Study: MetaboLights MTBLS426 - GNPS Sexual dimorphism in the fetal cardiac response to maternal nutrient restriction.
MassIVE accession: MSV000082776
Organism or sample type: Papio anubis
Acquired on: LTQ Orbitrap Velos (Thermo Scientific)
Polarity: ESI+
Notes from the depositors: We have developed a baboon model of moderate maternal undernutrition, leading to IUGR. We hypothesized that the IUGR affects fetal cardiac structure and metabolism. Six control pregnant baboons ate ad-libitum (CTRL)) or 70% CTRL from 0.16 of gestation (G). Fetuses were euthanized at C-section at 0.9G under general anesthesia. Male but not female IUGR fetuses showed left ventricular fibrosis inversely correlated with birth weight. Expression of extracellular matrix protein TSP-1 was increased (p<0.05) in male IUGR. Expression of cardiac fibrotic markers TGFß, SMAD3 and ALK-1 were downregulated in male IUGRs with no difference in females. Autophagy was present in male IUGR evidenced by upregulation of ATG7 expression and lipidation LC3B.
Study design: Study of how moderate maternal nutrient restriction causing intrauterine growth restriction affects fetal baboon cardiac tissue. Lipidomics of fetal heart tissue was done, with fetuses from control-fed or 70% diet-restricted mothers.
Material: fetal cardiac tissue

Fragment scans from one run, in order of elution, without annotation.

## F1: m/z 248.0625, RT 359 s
| m/z | rel. int. |
|---|---|
| 103.9787 | 10 |
| 128.1561 | 9 |
| 150.1590 | 8 |
| 158.0580 | 11 |
| 187.1469 | 7 |
| 188.1244 | 32 |
| 190.1814 | 9 |
| 212.2479 | 4 |
| 219.1937 | 5 |
| 220.0367 | 7 |
| 231.1284 | 100 |

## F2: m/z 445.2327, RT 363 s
| m/z | rel. int. |
|---|---|
| 219.0425 | 4 |
| 221.0076 | 5 |
| 265.1427 | 4 |
| 287.1982 | 5 |
| 296.1895 | 6 |
| 306.9254 | 5 |
| 333.1995 | 12 |
| 341.1107 | 3 |
| 371.4203 | 5 |
| 385.0994 | 5 |
| 387.1595 | 4 |
| 392.2861 | 4 |
| 400.9228 | 8 |
| 404.2104 | 3 |
| 407.3262 | 5 |
| 409.7702 | 6 |
| 413.1881 | 7 |
| 427.2285 | 23 |
| 428.2355 | 11 |
| 429.2083 | 100 |
| 437.2576 | 25 |

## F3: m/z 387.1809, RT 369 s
| m/z | rel. int. |
|---|---|
| 104.9790 | 100 |
| 108.9971 | 4 |
| 118.9404 | 6 |
| 127.0263 | 17 |
| 137.0248 | 4 |
| 145.1038 | 5 |
| 233.1587 | 6 |
| 245.0703 | 8 |
| 263.1563 | 13 |
| 265.1877 | 8 |
| 269.2973 | 3 |
| 281.0862 | 41 |
| 327.2588 | 4 |
| 329.1258 | 40 |
| 331.1924 | 7 |
| 369.1787 | 22 |
| 370.3325 | 3 |

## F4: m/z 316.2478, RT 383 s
| m/z | rel. int. |
|---|---|
| 84.9809 | 23 |
| 155.0619 | 10 |
| 257.2007 | 100 |

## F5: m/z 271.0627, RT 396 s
| m/z | rel. int. |
|---|---|
| 83.0328 | 8 |
| 85.0361 | 12 |
| 121.1087 | 14 |
| 143.1705 | 39 |
| 157.1465 | 15 |
| 165.0515 | 13 |
| 171.1949 | 27 |
| 184.9820 | 25 |
| 193.1841 | 21 |
| 197.1042 | 17 |
| 201.1571 | 11 |
| 209.1943 | 25 |
| 211.1742 | 100 |
| 215.1644 | 35 |
| 223.1695 | 24 |
| 225.2469 | 16 |
| 229.2028 | 26 |
| 235.1454 | 26 |
| 239.1696 | 71 |
| 241.0583 | 8 |
| 253.1525 | 70 |
| 253.9810 | 15 |

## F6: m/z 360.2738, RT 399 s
| m/z | rel. int. |
|---|---|
| 81.1000 | 3 |
| 85.0524 | 25 |
| 103.0748 | 4 |
| 145.0446 | 36 |
| 163.1775 | 12 |
| 181.1641 | 11 |
| 199.2070 | 12 |
| 283.1906 | 36 |
| 301.2938 | 100 |
| 302.2670 | 14 |
| 342.2510 | 7 |
| 343.2655 | 9 |

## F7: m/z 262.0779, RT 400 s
| m/z | rel. int. |
|---|---|
| 175.9815 | 10 |
| 177.0221 | 11 |
| 178.0214 | 100 |
| 204.2504 | 4 |
| 205.2152 | 7 |
| 225.1612 | 12 |
| 226.1933 | 15 |
| 227.0866 | 5 |
| 232.1875 | 5 |
| 234.2366 | 3 |
| 238.9999 | 6 |
| 242.9285 | 9 |
| 243.9947 | 41 |
| 245.0509 | 15 |

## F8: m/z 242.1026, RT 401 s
| m/z | rel. int. |
|---|---|
| 182.0378 | 3 |
| 210.1376 | 17 |
| 211.1080 | 15 |
| 222.2350 | 9 |
| 223.0688 | 100 |
| 224.0593 | 40 |

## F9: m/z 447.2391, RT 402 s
| m/z | rel. int. |
|---|---|
| 117.0108 | 6 |
| 181.0236 | 100 |
| 196.8762 | 6 |
| 269.9549 | 7 |
| 289.1045 | 92 |
| 347.3544 | 6 |
| 401.9779 | 6 |

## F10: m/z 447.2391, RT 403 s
| m/z | rel. int. |
|---|---|
| 85.1039 | 5 |
| 141.0516 | 28 |
| 181.0037 | 8 |
| 198.1765 | 4 |
| 267.0911 | 5 |
| 280.9915 | 4 |
| 289.0537 | 100 |
| 307.2154 | 4 |
| 309.1466 | 8 |
| 326.9096 | 6 |
| 331.1412 | 5 |
| 342.9168 | 3 |
| 358.9445 | 4 |
| 363.1096 | 7 |
| 386.9683 | 10 |
| 388.2126 | 17 |
| 389.0599 | 4 |
| 391.3388 | 4 |
| 429.3883 | 26 |
| 430.3024 | 15 |
| 431.2099 | 41 |
| 439.1062 | 4 |

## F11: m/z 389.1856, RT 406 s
| m/z | rel. int. |
|---|---|
| 96.9910 | 4 |
| 105.0230 | 100 |
| 106.0087 | 61 |
| 107.0429 | 17 |
| 118.9884 | 8 |
| 127.0019 | 9 |
| 127.9694 | 7 |
| 129.0629 | 8 |
| 145.0167 | 4 |
| 234.0646 | 4 |
| 235.1638 | 6 |
| 247.1270 | 4 |
| 263.1312 | 3 |
| 264.1357 | 10 |
| 265.1230 | 17 |
| 266.1325 | 5 |
| 267.1371 | 7 |
| 281.1701 | 7 |
| 282.1195 | 24 |
| 283.1566 | 41 |
| 371.3392 | 10 |

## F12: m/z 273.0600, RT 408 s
| m/z | rel. int. |
|---|---|
| 85.0533 | 6 |
| 115.1036 | 5 |
| 121.0198 | 4 |
| 123.0344 | 6 |
| 139.0528 | 32 |
| 141.1444 | 46 |
| 153.0862 | 5 |
| 157.0665 | 100 |
| 169.1380 | 26 |
| 171.1232 | 22 |
| 185.1302 | 8 |
| 187.0810 | 5 |
| 189.2061 | 3 |
| 213.1855 | 11 |
| 217.1100 | 5 |
| 241.2650 | 4 |
| 243.3073 | 6 |
| 255.1242 | 26 |
| 256.1441 | 5 |

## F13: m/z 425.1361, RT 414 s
| m/z | rel. int. |
|---|---|
| 101.0463 | 20 |
| 123.9718 | 8 |
| 223.1761 | 10 |
| 267.1728 | 7 |
| 289.1635 | 11 |
| 305.2246 | 11 |
| 307.2366 | 9 |
| 310.2151 | 10 |
| 322.7680 | 8 |
| 340.3076 | 12 |
| 351.1966 | 8 |
| 361.4265 | 8 |
| 365.2154 | 16 |
| 367.3933 | 16 |
| 382.9834 | 9 |
| 388.3460 | 8 |
| 389.1906 | 21 |
| 390.3576 | 11 |
| 393.2899 | 9 |
| 407.1590 | 100 |
| 408.3054 | 19 |
| 416.7605 | 12 |

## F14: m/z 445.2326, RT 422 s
| m/z | rel. int. |
|---|---|
| 251.2952 | 3 |
| 271.3406 | 4 |
| 295.2984 | 3 |
| 325.2857 | 4 |
| 333.1041 | 6 |
| 341.1337 | 16 |
| 356.2807 | 4 |
| 363.4023 | 5 |
| 382.2659 | 8 |
| 387.3479 | 6 |
| 394.2607 | 5 |
| 414.3069 | 5 |
| 426.1708 | 9 |
| 427.1105 | 4 |
| 429.1869 | 100 |
| 436.9283 | 14 |

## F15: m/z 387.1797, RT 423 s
| m/z | rel. int. |
|---|---|
| 97.0677 | 4 |
| 105.0268 | 100 |
| 118.9916 | 7 |
| 126.9608 | 12 |
| 145.0375 | 4 |
| 233.0774 | 6 |
| 245.1007 | 3 |
| 263.0850 | 15 |
| 265.1215 | 9 |
| 281.1329 | 41 |
| 369.2317 | 3 |

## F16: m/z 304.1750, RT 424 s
| m/z | rel. int. |
|---|---|
| 112.9867 | 31 |
| 125.0919 | 3 |
| 173.0271 | 4 |
| 179.0754 | 6 |
| 187.1416 | 4 |
| 196.1327 | 3 |
| 242.1500 | 3 |
| 244.1215 | 12 |
| 246.1057 | 3 |
| 262.8022 | 11 |
| 276.1976 | 3 |
| 286.1965 | 30 |
| 287.1350 | 100 |

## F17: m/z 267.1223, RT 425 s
| m/z | rel. int. |
|---|---|
| 69.0098 | 5 |
| 81.0553 | 6 |
| 105.0093 | 32 |
| 111.0948 | 3 |
| 112.9746 | 4 |
| 119.0202 | 7 |
| 121.0036 | 100 |
| 128.9553 | 22 |
| 131.0353 | 8 |
| 137.0902 | 4 |
| 147.0460 | 28 |
| 174.9996 | 3 |
| 203.1762 | 4 |
| 207.2073 | 4 |
| 211.2547 | 4 |
| 231.2031 | 3 |
| 235.2066 | 5 |
| 249.1695 | 53 |

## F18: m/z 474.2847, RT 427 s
| m/z | rel. int. |
|---|---|
| 174.1053 | 6 |
| 189.1052 | 4 |
| 211.1248 | 4 |
| 218.0475 | 4 |
| 281.1727 | 9 |
| 300.1423 | 4 |
| 369.1883 | 14 |
| 372.9962 | 3 |
| 386.2141 | 4 |
| 387.2700 | 100 |
| 417.2298 | 5 |
| 427.3543 | 4 |
| 429.3105 | 6 |
| 431.0953 | 4 |
| 439.3579 | 5 |
| 442.4047 | 4 |
| 449.2101 | 4 |
| 457.4090 | 36 |
| 458.1783 | 4 |
| 465.9797 | 18 |

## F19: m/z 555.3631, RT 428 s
| m/z | rel. int. |
|---|---|
| 216.1640 | 9 |
| 258.2716 | 7 |
| 284.3452 | 7 |
| 298.2601 | 100 |
| 300.9158 | 8 |
| 335.2788 | 10 |
| 341.3907 | 28 |
| 367.7690 | 8 |
| 383.4255 | 9 |
| 410.4557 | 7 |
| 423.4204 | 81 |
| 424.4436 | 6 |
| 458.7881 | 13 |
| 482.7231 | 16 |
| 495.5035 | 8 |
| 497.2061 | 16 |
| 507.4468 | 19 |
| 510.5972 | 7 |
| 537.2649 | 22 |
| 538.2986 | 19 |
| 545.3513 | 19 |
| 547.2760 | 7 |

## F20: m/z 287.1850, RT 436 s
| m/z | rel. int. |
|---|---|
| 139.1481 | 6 |
| 143.1108 | 8 |
| 155.1769 | 7 |
| 157.1812 | 5 |
| 171.1391 | 22 |
| 180.8987 | 7 |
| 185.2209 | 14 |
| 199.1525 | 9 |
| 219.2019 | 8 |
| 227.1318 | 34 |
| 231.1382 | 4 |
| 241.2746 | 7 |
| 245.1346 | 19 |
| 246.1140 | 11 |
| 251.1725 | 7 |
| 253.2899 | 6 |
| 257.2547 | 15 |
| 263.2048 | 5 |
| 264.1320 | 6 |
| 266.9865 | 9 |
| 269.3231 | 100 |
| 270.1942 | 10 |

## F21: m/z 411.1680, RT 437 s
| m/z | rel. int. |
|---|---|
| 161.0614 | 11 |
| 165.1014 | 8 |
| 181.0731 | 6 |
| 220.1950 | 8 |
| 225.0005 | 9 |
| 229.0694 | 12 |
| 263.1814 | 6 |
| 279.2774 | 6 |
| 283.0944 | 11 |
| 289.1313 | 18 |
| 323.1823 | 13 |
| 349.3077 | 12 |
| 353.0725 | 7 |
| 365.4227 | 18 |
| 370.0134 | 7 |
| 370.9315 | 9 |
| 379.2524 | 6 |
| 383.4290 | 9 |
| 393.2101 | 100 |
| 394.3115 | 34 |
| 396.0378 | 14 |
| 401.3412 | 11 |

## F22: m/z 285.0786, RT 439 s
| m/z | rel. int. |
|---|---|
| 88.9896 | 7 |
| 121.0351 | 6 |
| 125.1115 | 5 |
| 127.1104 | 5 |
| 149.1562 | 8 |
| 153.1066 | 14 |
| 166.9564 | 7 |
| 183.1340 | 6 |
| 185.2034 | 24 |
| 188.0902 | 6 |
| 194.0509 | 13 |
| 197.1287 | 9 |
| 205.1656 | 24 |
| 207.0409 | 5 |
| 210.0572 | 23 |
| 211.2008 | 7 |
| 223.1656 | 5 |
| 225.0530 | 41 |
| 227.2309 | 8 |
| 243.0193 | 20 |
| 253.1321 | 16 |
| 267.1845 | 100 |

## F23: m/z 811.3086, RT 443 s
| m/z | rel. int. |
|---|---|
| 207.9729 | 5 |
| 409.1930 | 100 |
| 425.1653 | 44 |
| 496.1791 | 6 |
| 522.4888 | 9 |
| 537.6084 | 11 |
| 538.6824 | 22 |
| 545.2546 | 8 |
| 565.7417 | 5 |
| 604.7047 | 5 |
| 694.6196 | 12 |
| 702.0674 | 5 |
| 726.2283 | 5 |
| 749.2910 | 12 |
| 751.3972 | 8 |
| 752.6268 | 5 |
| 761.1495 | 12 |
| 775.5690 | 7 |
| 790.2189 | 6 |
| 792.6151 | 20 |
| 793.6256 | 15 |
| 803.2701 | 8 |

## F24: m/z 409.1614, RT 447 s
| m/z | rel. int. |
|---|---|
| 172.1399 | 5 |
| 197.1969 | 12 |
| 245.2284 | 10 |
| 246.2661 | 12 |
| 255.1388 | 55 |
| 261.2737 | 9 |
| 289.2561 | 48 |
| 295.2961 | 13 |
| 297.2757 | 11 |
| 347.1538 | 7 |
| 349.3873 | 36 |
| 351.2861 | 8 |
| 363.3448 | 26 |
| 365.2907 | 8 |
| 366.3400 | 21 |
| 368.2591 | 17 |
| 379.2666 | 12 |
| 384.3669 | 19 |
| 386.2893 | 17 |
| 390.7859 | 18 |
| 391.4195 | 100 |
| 392.9572 | 8 |

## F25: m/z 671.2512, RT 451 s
| m/z | rel. int. |
|---|---|
| 279.1400 | 41 |
| 383.1027 | 15 |
| 413.4064 | 13 |
| 453.5541 | 15 |
| 469.6881 | 14 |
| 481.3370 | 22 |
| 522.3768 | 41 |
| 525.1443 | 15 |
| 528.5781 | 41 |
| 540.3954 | 21 |
| 547.5903 | 18 |
| 573.5162 | 37 |
| 588.2764 | 20 |
| 589.3591 | 21 |
| 608.2899 | 14 |
| 611.2772 | 85 |
| 627.3780 | 41 |
| 636.6057 | 36 |
| 646.3297 | 14 |
| 651.3644 | 73 |
| 653.3391 | 100 |
| 661.7431 | 29 |

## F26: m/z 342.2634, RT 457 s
| m/z | rel. int. |
|---|---|
| 85.0282 | 13 |
| 157.1504 | 5 |
| 163.0524 | 10 |
| 181.1501 | 17 |
| 282.3433 | 4 |
| 283.1702 | 100 |
| 324.2257 | 8 |

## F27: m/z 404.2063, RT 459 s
| m/z | rel. int. |
|---|---|
| 133.0008 | 8 |
| 171.1760 | 12 |
| 212.0722 | 8 |
| 218.1379 | 9 |
| 282.3321 | 9 |
| 284.1589 | 23 |
| 302.1241 | 24 |
| 305.2920 | 9 |
| 326.2818 | 16 |
| 330.3046 | 13 |
| 341.3550 | 9 |
| 343.1088 | 12 |
| 344.0569 | 20 |
| 346.9772 | 10 |
| 360.0325 | 14 |
| 362.0890 | 14 |
| 364.1259 | 9 |
| 369.2167 | 20 |
| 381.3058 | 9 |
| 385.2634 | 12 |
| 386.3794 | 40 |
| 387.2279 | 100 |

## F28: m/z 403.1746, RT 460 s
| m/z | rel. int. |
|---|---|
| 121.9974 | 10 |
| 171.1296 | 7 |
| 183.1058 | 10 |
| 189.1048 | 16 |
| 202.2014 | 18 |
| 243.1884 | 14 |
| 245.8139 | 11 |
| 251.1543 | 12 |
| 283.1308 | 38 |
| 329.1111 | 10 |
| 343.0194 | 42 |
| 347.1405 | 8 |
| 350.9388 | 10 |
| 357.2578 | 9 |
| 358.2581 | 43 |
| 359.0879 | 9 |
| 361.0316 | 10 |
| 375.3143 | 12 |
| 385.2622 | 100 |
| 386.2812 | 36 |
| 391.0078 | 7 |
| 393.7550 | 18 |

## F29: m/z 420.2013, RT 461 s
| m/z | rel. int. |
|---|---|
| 123.0629 | 14 |
| 173.1694 | 8 |
| 179.0734 | 9 |
| 183.1205 | 8 |
| 184.1474 | 9 |
| 195.1763 | 8 |
| 220.1573 | 94 |
| 288.1439 | 20 |
| 289.2527 | 13 |
| 302.2638 | 15 |
| 313.0272 | 23 |
| 343.0751 | 15 |
| 362.8335 | 11 |
| 365.2592 | 9 |
| 370.6982 | 16 |
| 374.3150 | 8 |
| 378.1683 | 10 |
| 379.0850 | 9 |
| 402.1420 | 100 |
| 403.2159 | 81 |
| 408.9463 | 16 |
| 411.7939 | 36 |

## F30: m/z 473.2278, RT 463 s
| m/z | rel. int. |
|---|---|
| 243.2177 | 23 |
| 249.1551 | 20 |
| 265.1707 | 17 |
| 296.3250 | 17 |
| 326.2796 | 27 |
| 351.3202 | 16 |
| 390.3335 | 23 |
| 397.3986 | 16 |
| 401.4376 | 20 |
| 413.2856 | 47 |
| 415.3654 | 89 |
| 417.3956 | 17 |
| 429.8091 | 39 |
| 431.1174 | 19 |
| 437.4201 | 24 |
| 438.0792 | 35 |
| 441.3857 | 49 |
| 443.1237 | 47 |
| 455.4640 | 80 |
| 456.3659 | 47 |
| 461.0203 | 21 |
| 464.8250 | 100 |

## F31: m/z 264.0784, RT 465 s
| m/z | rel. int. |
|---|---|
| 123.1087 | 5 |
| 132.1152 | 46 |
| 133.0932 | 67 |
| 161.0675 | 20 |
| 166.0962 | 11 |
| 175.1852 | 32 |
| 177.1401 | 9 |
| 177.9873 | 13 |
| 189.0843 | 27 |
| 202.2009 | 41 |
| 203.1601 | 25 |
| 204.0677 | 22 |
| 207.0268 | 52 |
| 217.9951 | 23 |
| 220.2614 | 29 |
| 221.9605 | 37 |
| 223.1147 | 44 |
| 236.0709 | 14 |
| 245.2532 | 16 |
| 246.1662 | 100 |
| 247.1160 | 46 |
| 258.9902 | 23 |

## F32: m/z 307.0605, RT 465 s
| m/z | rel. int. |
|---|---|
| 98.9050 | 4 |
| 111.0429 | 5 |
| 219.1397 | 6 |
| 231.0786 | 4 |
| 237.1486 | 20 |
| 289.2125 | 10 |
| 307.0608 | 100 |

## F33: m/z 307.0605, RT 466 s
| m/z | rel. int. |
|---|---|
| 137.0951 | 7 |
| 149.0998 | 10 |
| 149.9924 | 4 |
| 177.1192 | 7 |
| 181.0710 | 7 |
| 183.1815 | 12 |
| 189.1315 | 5 |
| 195.1835 | 6 |
| 219.2777 | 9 |
| 221.1820 | 12 |
| 227.1775 | 8 |
| 237.2021 | 17 |
| 247.1938 | 31 |
| 259.3212 | 6 |
| 261.2079 | 21 |
| 263.0348 | 19 |
| 271.3410 | 19 |
| 279.1460 | 5 |
| 281.0349 | 7 |
| 284.0937 | 10 |
| 289.2207 | 100 |
| 290.2137 | 6 |

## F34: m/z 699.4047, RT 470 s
| m/z | rel. int. |
|---|---|
| 216.0617 | 73 |
| 241.1368 | 13 |
| 243.0805 | 22 |
| 244.1840 | 15 |
| 273.9790 | 19 |
| 284.2224 | 71 |
| 298.3239 | 28 |
| 402.4137 | 32 |
| 416.3935 | 22 |
| 494.8879 | 17 |
| 499.4173 | 76 |
| 500.4617 | 20 |
| 569.4946 | 22 |
| 581.5392 | 37 |
| 591.4407 | 100 |
| 599.5728 | 42 |
| 635.2256 | 73 |
| 649.5021 | 12 |
| 681.2697 | 44 |
| 682.3241 | 17 |
| 683.4604 | 32 |
| 690.6091 | 14 |

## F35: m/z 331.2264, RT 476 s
| m/z | rel. int. |
|---|---|
| 97.0960 | 14 |
| 109.1297 | 5 |
| 177.0624 | 6 |
| 203.1814 | 5 |
| 253.1122 | 36 |
| 255.0120 | 26 |
| 256.0710 | 3 |
| 258.2217 | 3 |
| 271.2533 | 24 |
| 272.2770 | 3 |
| 277.1916 | 5 |
| 285.2466 | 4 |
| 289.2873 | 6 |
| 295.2416 | 23 |
| 299.1663 | 10 |
| 313.2307 | 100 |

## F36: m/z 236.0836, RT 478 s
| m/z | rel. int. |
|---|---|
| 150.0259 | 9 |
| 175.9462 | 14 |
| 180.1090 | 6 |
| 194.0914 | 5 |
| 194.9284 | 7 |
| 208.1703 | 15 |
| 218.2660 | 57 |
| 219.1398 | 100 |

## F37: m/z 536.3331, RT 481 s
| m/z | rel. int. |
|---|---|
| 184.0975 | 4 |
| 281.1243 | 14 |
| 299.1375 | 6 |
| 421.3708 | 4 |
| 437.4310 | 3 |
| 502.5980 | 3 |
| 503.2548 | 25 |
| 504.2657 | 7 |
| 518.4022 | 100 |
| 519.2609 | 56 |

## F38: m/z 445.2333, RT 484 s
| m/z | rel. int. |
|---|---|
| 199.1586 | 4 |
| 295.7664 | 5 |
| 331.0749 | 3 |
| 339.3979 | 7 |
| 341.1012 | 10 |
| 367.2760 | 4 |
| 369.3491 | 3 |
| 385.3799 | 3 |
| 387.3231 | 8 |
| 396.0694 | 5 |
| 404.3610 | 4 |
| 409.3916 | 6 |
| 427.2472 | 17 |
| 428.2682 | 12 |
| 429.2318 | 100 |
| 431.8164 | 5 |
| 434.6779 | 6 |
| 436.9515 | 12 |

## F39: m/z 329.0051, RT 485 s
| m/z | rel. int. |
|---|---|
| 98.9839 | 100 |
| 116.0527 | 23 |
| 174.9924 | 23 |
| 176.9889 | 10 |
| 183.0992 | 4 |
| 187.0751 | 9 |
| 227.1257 | 6 |
| 255.1125 | 16 |
| 269.1540 | 5 |
| 297.1233 | 30 |
| 329.0057 | 18 |

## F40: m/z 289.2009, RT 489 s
| m/z | rel. int. |
|---|---|
| 107.0673 | 8 |
| 109.1483 | 8 |
| 125.0121 | 4 |
| 135.1209 | 8 |
| 139.0817 | 41 |
| 153.0839 | 5 |
| 157.0772 | 31 |
| 169.0991 | 21 |
| 171.0971 | 5 |
| 185.1520 | 4 |
| 227.1604 | 8 |
| 229.0269 | 11 |
| 244.9946 | 8 |
| 248.0079 | 6 |
| 253.1841 | 4 |
| 259.1335 | 16 |
| 261.1705 | 5 |
| 266.0353 | 4 |
| 271.2048 | 100 |
| 271.9886 | 9 |

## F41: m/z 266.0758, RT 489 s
| m/z | rel. int. |
|---|---|
| 119.8840 | 3 |
| 172.9584 | 3 |
| 191.0436 | 17 |
| 209.0539 | 6 |
| 223.9783 | 7 |
| 224.9791 | 18 |
| 225.0086 | 7 |
| 243.0193 | 19 |
| 261.0297 | 5 |
| 266.0753 | 100 |

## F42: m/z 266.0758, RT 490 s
| m/z | rel. int. |
|---|---|
| 110.9775 | 4 |
| 123.0640 | 16 |
| 125.1294 | 4 |
| 135.0820 | 5 |
| 147.1217 | 5 |
| 153.0267 | 7 |
| 159.1568 | 4 |
| 161.1601 | 4 |
| 163.0172 | 4 |
| 178.0375 | 4 |
| 191.2336 | 3 |
| 206.1834 | 6 |
| 207.2169 | 9 |
| 211.2366 | 4 |
| 225.0891 | 100 |
| 230.2505 | 6 |
| 240.7485 | 7 |
| 243.1816 | 77 |
| 249.2604 | 7 |
| 260.2669 | 7 |
| 261.0552 | 13 |

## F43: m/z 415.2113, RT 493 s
| m/z | rel. int. |
|---|---|
| 105.0007 | 17 |
| 118.9996 | 100 |
| 126.9557 | 5 |
| 132.9793 | 6 |
| 277.1124 | 7 |
| 279.1188 | 4 |
| 293.1638 | 6 |
| 295.2323 | 18 |
| 299.3136 | 4 |
| 397.3080 | 15 |

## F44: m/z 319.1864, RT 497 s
| m/z | rel. int. |
|---|---|
| 97.0192 | 8 |
| 127.0115 | 9 |
| 137.0764 | 7 |
| 165.1099 | 10 |
| 179.1917 | 8 |
| 190.9025 | 15 |
| 195.1613 | 9 |
| 202.2022 | 36 |
| 205.1214 | 14 |
| 212.1456 | 8 |
| 233.1155 | 7 |
| 249.2619 | 15 |
| 258.9951 | 55 |
| 260.8802 | 16 |
| 274.9666 | 18 |
| 276.9776 | 45 |
| 283.1618 | 9 |
| 287.2727 | 62 |
| 292.2951 | 10 |
| 301.3409 | 100 |
| 302.1537 | 24 |
| 302.9633 | 9 |

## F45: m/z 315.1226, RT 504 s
| m/z | rel. int. |
|---|---|
| 117.0628 | 24 |
| 135.0813 | 15 |
| 149.1635 | 38 |
| 151.0906 | 55 |
| 183.1560 | 23 |
| 185.2182 | 16 |
| 189.1109 | 28 |
| 213.1268 | 15 |
| 219.1826 | 26 |
| 251.2500 | 28 |
| 255.2376 | 62 |
| 269.2899 | 21 |
| 273.2797 | 77 |
| 274.9811 | 13 |
| 277.6924 | 37 |
| 279.1742 | 27 |
| 280.3449 | 28 |
| 283.2378 | 100 |
| 283.9236 | 16 |
| 287.1743 | 17 |
| 289.0632 | 15 |
| 292.2455 | 22 |

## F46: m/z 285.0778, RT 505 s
| m/z | rel. int. |
|---|---|
| 113.8458 | 1 |
| 144.9718 | 1 |
| 182.0222 | 5 |
| 198.0758 | 1 |
| 225.0088 | 4 |
| 226.0103 | 4 |
| 229.8416 | 1 |
| 243.0200 | 12 |
| 244.0209 | 9 |
| 257.0842 | 1 |
| 261.0294 | 6 |
| 262.0304 | 3 |
| 285.0787 | 100 |

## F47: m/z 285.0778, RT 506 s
| m/z | rel. int. |
|---|---|
| 168.2167 | 10 |
| 181.1732 | 4 |
| 182.0193 | 4 |
| 185.0588 | 9 |
| 186.9533 | 4 |
| 225.0033 | 100 |
| 226.1834 | 8 |
| 227.2685 | 4 |
| 228.2617 | 4 |
| 239.1899 | 10 |
| 240.0681 | 3 |
| 241.0332 | 5 |
| 243.0635 | 91 |
| 244.1408 | 26 |
| 249.2208 | 6 |
| 253.1794 | 10 |
| 258.9363 | 13 |
| 260.8881 | 13 |
| 261.9969 | 7 |
| 266.0705 | 6 |
| 267.2067 | 39 |
| 270.1779 | 5 |

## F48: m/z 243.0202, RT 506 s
| m/z | rel. int. |
|---|---|
| 98.9749 | 68 |
| 112.8508 | 27 |
| 121.1218 | 21 |
| 164.8149 | 29 |
| 226.0806 | 100 |

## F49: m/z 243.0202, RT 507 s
| m/z | rel. int. |
|---|---|
| 68.9855 | 3 |
| 127.0040 | 12 |
| 129.0638 | 27 |
| 133.0807 | 21 |
| 145.1357 | 3 |
| 155.0985 | 6 |
| 157.0732 | 4 |
| 171.0999 | 5 |
| 181.2279 | 30 |
| 183.0570 | 34 |
| 185.2255 | 8 |
| 190.1700 | 7 |
| 197.0609 | 26 |
| 200.0281 | 10 |
| 201.1628 | 27 |
| 202.0582 | 24 |
| 207.1562 | 7 |
| 208.1715 | 12 |
| 214.2110 | 5 |
| 219.0779 | 11 |
| 224.0956 | 16 |
| 225.2501 | 100 |

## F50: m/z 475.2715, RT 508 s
| m/z | rel. int. |
|---|---|
| 251.1550 | 13 |
| 292.6777 | 16 |
| 293.3266 | 10 |
| 311.0181 | 9 |
| 332.2657 | 12 |
| 391.1794 | 10 |
| 415.2231 | 42 |
| 417.2961 | 14 |
| 423.2615 | 14 |
| 429.1734 | 15 |
| 430.3099 | 100 |
| 431.1574 | 9 |
| 439.7530 | 19 |
| 440.3737 | 12 |
| 443.3725 | 15 |
| 444.8618 | 16 |
| 449.9171 | 10 |
| 457.3252 | 61 |
| 458.3091 | 33 |
| 463.8473 | 15 |
| 466.4388 | 31 |
| 470.1796 | 12 |

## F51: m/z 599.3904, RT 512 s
| m/z | rel. int. |
|---|---|
| 158.9918 | 4 |
| 216.0363 | 100 |
| 242.2168 | 3 |
| 298.2096 | 35 |
| 302.2731 | 32 |
| 385.2625 | 34 |
| 416.3590 | 34 |
| 467.4424 | 95 |
| 468.4178 | 7 |
| 538.4717 | 11 |
| 555.0827 | 3 |
| 581.4595 | 7 |
| 582.4058 | 5 |
| 591.5651 | 3 |

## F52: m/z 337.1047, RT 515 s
| m/z | rel. int. |
|---|---|
| 99.0309 | 4 |
| 119.1400 | 6 |
| 123.1185 | 6 |
| 159.1988 | 4 |
| 169.0619 | 9 |
| 191.0337 | 8 |
| 194.9958 | 3 |
| 205.0364 | 6 |
| 205.9997 | 3 |
| 211.1697 | 12 |
| 223.1884 | 23 |
| 233.2752 | 10 |
| 265.3281 | 4 |
| 275.2783 | 6 |
| 277.2238 | 15 |
| 291.2842 | 9 |
| 300.3306 | 3 |
| 319.2790 | 100 |
| 323.7499 | 6 |

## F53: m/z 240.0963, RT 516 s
| m/z | rel. int. |
|---|---|
| 134.0020 | 7 |
| 152.1011 | 7 |
| 176.1906 | 4 |
| 180.0755 | 9 |
| 181.1317 | 22 |
| 183.2359 | 4 |
| 184.0793 | 9 |
| 194.2490 | 3 |
| 195.0610 | 15 |
| 198.1207 | 4 |
| 198.9148 | 7 |
| 205.1425 | 13 |
| 209.0493 | 8 |
| 217.2495 | 5 |
| 221.1708 | 7 |
| 222.0632 | 100 |
| 223.0936 | 37 |

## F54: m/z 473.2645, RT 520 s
| m/z | rel. int. |
|---|---|
| 119.1355 | 5 |
| 153.1143 | 6 |
| 283.1427 | 12 |
| 303.2886 | 7 |
| 328.7819 | 6 |
| 331.3623 | 6 |
| 332.2348 | 26 |
| 340.0028 | 5 |
| 371.3661 | 37 |
| 372.2938 | 100 |
| 373.4308 | 18 |
| 387.4100 | 10 |
| 413.3045 | 10 |
| 415.3816 | 10 |
| 425.4329 | 20 |
| 426.3992 | 5 |
| 431.4503 | 16 |
| 442.0546 | 8 |
| 443.1336 | 5 |
| 454.3770 | 5 |
| 455.3568 | 31 |
| 464.2924 | 9 |

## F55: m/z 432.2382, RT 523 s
| m/z | rel. int. |
|---|---|
| 267.1938 | 26 |
| 281.2349 | 7 |
| 320.9378 | 4 |
| 323.0082 | 3 |
| 327.3227 | 4 |
| 359.3914 | 3 |
| 360.0165 | 4 |
| 369.3271 | 9 |
| 372.2903 | 8 |
| 376.9472 | 4 |
| 378.3619 | 4 |
| 387.2580 | 100 |
| 391.3232 | 13 |
| 396.3498 | 11 |
| 400.4532 | 4 |
| 404.6884 | 6 |
| 409.3652 | 21 |
| 414.4042 | 11 |
| 415.3522 | 92 |

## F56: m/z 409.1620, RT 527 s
| m/z | rel. int. |
|---|---|
| 203.1518 | 14 |
| 210.1000 | 21 |
| 223.1682 | 8 |
| 234.8235 | 6 |
| 239.2977 | 15 |
| 253.2766 | 9 |
| 261.1773 | 9 |
| 279.1915 | 17 |
| 312.7372 | 11 |
| 321.3738 | 8 |
| 331.1177 | 15 |
| 338.2334 | 15 |
| 346.3363 | 8 |
| 349.1710 | 28 |
| 364.8691 | 32 |
| 365.7290 | 10 |
| 366.7243 | 9 |
| 377.1467 | 25 |
| 387.7507 | 8 |
| 391.2610 | 100 |
| 392.3289 | 26 |
| 400.2107 | 16 |

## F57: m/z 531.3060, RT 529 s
| m/z | rel. int. |
|---|---|
| 161.0196 | 17 |
| 200.1929 | 19 |
| 311.1979 | 24 |
| 321.3592 | 24 |
| 333.3456 | 17 |
| 337.1237 | 21 |
| 360.9524 | 19 |
| 387.1322 | 40 |
| 416.3781 | 22 |
| 457.4458 | 28 |
| 471.3021 | 100 |
| 476.0184 | 26 |
| 486.3807 | 22 |
| 490.2834 | 25 |
| 496.4215 | 67 |
| 501.0902 | 37 |
| 509.0038 | 19 |
| 513.3530 | 70 |
| 514.4069 | 58 |
| 519.2979 | 58 |
| 522.4034 | 94 |
| 523.3737 | 17 |

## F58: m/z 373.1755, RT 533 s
| m/z | rel. int. |
|---|---|
| 169.1141 | 12 |
| 215.1708 | 19 |
| 237.2010 | 13 |
| 242.1754 | 14 |
| 247.1169 | 15 |
| 257.2553 | 21 |
| 260.1826 | 24 |
| 262.9866 | 21 |
| 269.3072 | 30 |
| 298.8862 | 24 |
| 301.2596 | 16 |
| 310.2833 | 26 |
| 313.3058 | 47 |
| 317.1822 | 100 |
| 328.2482 | 22 |
| 329.0218 | 21 |
| 333.0647 | 15 |
| 345.1795 | 13 |
| 354.9781 | 59 |
| 355.8383 | 30 |
| 357.2024 | 67 |
| 364.6531 | 16 |

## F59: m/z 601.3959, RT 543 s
| m/z | rel. int. |
|---|---|
| 102.0903 | 10 |
| 151.8684 | 6 |
| 216.1245 | 11 |
| 386.2682 | 8 |
| 387.2713 | 7 |
| 399.2134 | 5 |
| 411.9119 | 6 |
| 435.3374 | 6 |
| 451.1359 | 5 |
| 451.1773 | 5 |
| 480.4290 | 5 |
| 601.3969 | 100 |

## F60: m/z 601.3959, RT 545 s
| m/z | rel. int. |
|---|---|
| 255.2902 | 24 |
| 296.2422 | 25 |
| 299.2983 | 100 |
| 300.0832 | 47 |
| 350.4120 | 61 |
| 386.3975 | 49 |
| 387.3835 | 58 |
| 416.3639 | 29 |
| 417.2852 | 39 |
| 456.4330 | 44 |
| 501.3470 | 31 |
| 502.5249 | 28 |
| 503.2375 | 27 |
| 527.2856 | 30 |
| 541.2610 | 36 |
| 557.1429 | 43 |
| 559.1310 | 39 |
| 560.2425 | 23 |
| 575.9457 | 24 |
| 579.5958 | 28 |
| 583.3166 | 68 |
| 584.3251 | 35 |

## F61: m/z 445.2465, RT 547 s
| m/z | rel. int. |
|---|---|
| 237.1597 | 3 |
| 409.1839 | 4 |
| 413.4507 | 5 |
| 415.4996 | 4 |
| 427.2826 | 13 |
| 429.1995 | 100 |
| 429.9028 | 4 |

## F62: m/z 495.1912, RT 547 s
| m/z | rel. int. |
|---|---|
| 127.0155 | 9 |
| 179.0466 | 10 |
| 181.0260 | 29 |
| 195.0417 | 17 |
| 209.0578 | 7 |
| 227.0473 | 6 |
| 283.1092 | 20 |
| 313.1199 | 48 |
| 369.1826 | 96 |
| 383.0659 | 7 |
| 439.1281 | 100 |
| 495.1907 | 84 |

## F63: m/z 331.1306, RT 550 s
| m/z | rel. int. |
|---|---|
| 85.0914 | 4 |
| 135.0923 | 4 |
| 139.0614 | 8 |
| 147.1805 | 4 |
| 174.8907 | 71 |
| 181.0498 | 10 |
| 185.0503 | 3 |
| 219.1288 | 5 |
| 227.0001 | 7 |
| 231.0757 | 30 |
| 243.0800 | 6 |
| 253.0377 | 6 |
| 255.1431 | 9 |
| 257.1281 | 4 |
| 271.1931 | 15 |
| 275.0244 | 100 |
| 277.3239 | 5 |
| 286.2315 | 4 |
| 301.1902 | 5 |
| 313.1475 | 19 |
| 314.2713 | 9 |
